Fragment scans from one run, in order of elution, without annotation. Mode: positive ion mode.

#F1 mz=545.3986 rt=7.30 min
83.0890 3
87.0456 3
101.1001 4
121.0699 5
133.0926 4
214.1228 3
263.0374 3
263.0607 4
319.1069 13
365.1915 4
373.2181 4
375.1753 15
376.1845 4
431.2359 7
432.2467 3
487.2931 18
488.2968 11
545.4007 100

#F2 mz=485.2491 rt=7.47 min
76.0738 29
89.0569 24
101.0979 37
147.1124 26
162.1176 31
169.8996 34
171.1734 24
205.1383 24
217.1543 20
219.1713 31
229.2730 24
253.0705 24
257.1564 24
259.1376 23
449.3427 21
463.3326 31
483.3851 21
485.2521 100

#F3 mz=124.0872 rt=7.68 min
98.9528 6
124.0891 100

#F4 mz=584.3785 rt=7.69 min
89.0641 2
133.0879 6
177.1156 4
221.1328 2
269.3036 2
313.3141 2
377.2196 4
385.2543 2
439.2465 3
462.2650 3
525.2947 2
551.3698 4
573.4000 6
573.8892 6
581.3638 2
581.9034 11
582.4090 10
584.3804 100

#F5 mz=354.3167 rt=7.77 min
88.0466 6
111.1182 6
112.9611 6
113.0824 13
117.0712 12
141.1053 7
144.0882 14
258.0212 6
289.2405 11
308.8567 6
313.2898 23
314.2968 11
331.3024 87
332.3061 24
332.9337 6
333.3140 5
352.3399 7
354.3171 100

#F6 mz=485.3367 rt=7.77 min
89.0614 64
99.1129 29
117.0911 34
133.0880 100
153.1528 20
156.0927 19
177.1101 20
189.1717 21
288.1460 21
319.3391 25
373.2229 26
375.1990 32
378.2285 19
481.2696 22
482.2918 19
482.3663 32
483.3750 90
485.3356 30

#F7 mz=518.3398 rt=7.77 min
80.9485 61
135.1106 61
169.1950 54
201.1658 44
235.1841 53
265.2186 51
281.0619 51
285.0355 49
315.2003 65
395.2299 100
424.3737 44
441.3674 61
459.3833 63
481.4086 45
493.3374 57
507.3504 55
515.0654 61
515.3849 49

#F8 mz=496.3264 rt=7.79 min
117.0947 4
161.1118 5
215.1655 5
270.3130 5
493.8614 4
494.5677 100
496.3336 29

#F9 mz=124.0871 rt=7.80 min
123.0939 8
124.0420 24
124.0873 100
124.1517 2

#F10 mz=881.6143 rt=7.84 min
219.1598 6
228.0277 6
287.1282 7
372.7094 6
420.3436 8
529.3647 7
561.3624 8
627.7844 8
641.4598 9
793.5570 7
794.6038 11
803.0121 7
837.5709 7
849.6390 6
877.6542 8
879.5811 22
879.6307 12
881.6165 100

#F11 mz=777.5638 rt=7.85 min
176.1347 4
189.1649 4
210.0498 4
239.8872 3
249.1732 4
412.9776 3
416.0428 3
448.3855 3
458.3600 3
595.3443 3
609.1992 4
621.8973 4
649.9272 4
736.1281 3
759.6689 4
774.5389 7
775.5275 6
777.5680 100

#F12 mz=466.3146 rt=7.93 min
81.0304 8
99.1145 6
107.9694 11
117.0930 7
117.1167 9
173.1591 8
228.1257 6
228.2427 9
240.2406 6
242.2539 6
267.7754 8
347.2821 6
389.2928 6
395.8050 5
433.2962 5
455.3041 5
463.3027 7
466.3183 100

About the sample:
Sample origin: Homo sapiens
Mass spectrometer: maXis
Preparation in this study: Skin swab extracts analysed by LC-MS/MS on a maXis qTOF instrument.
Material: skin swab extract
Study: skin swabs
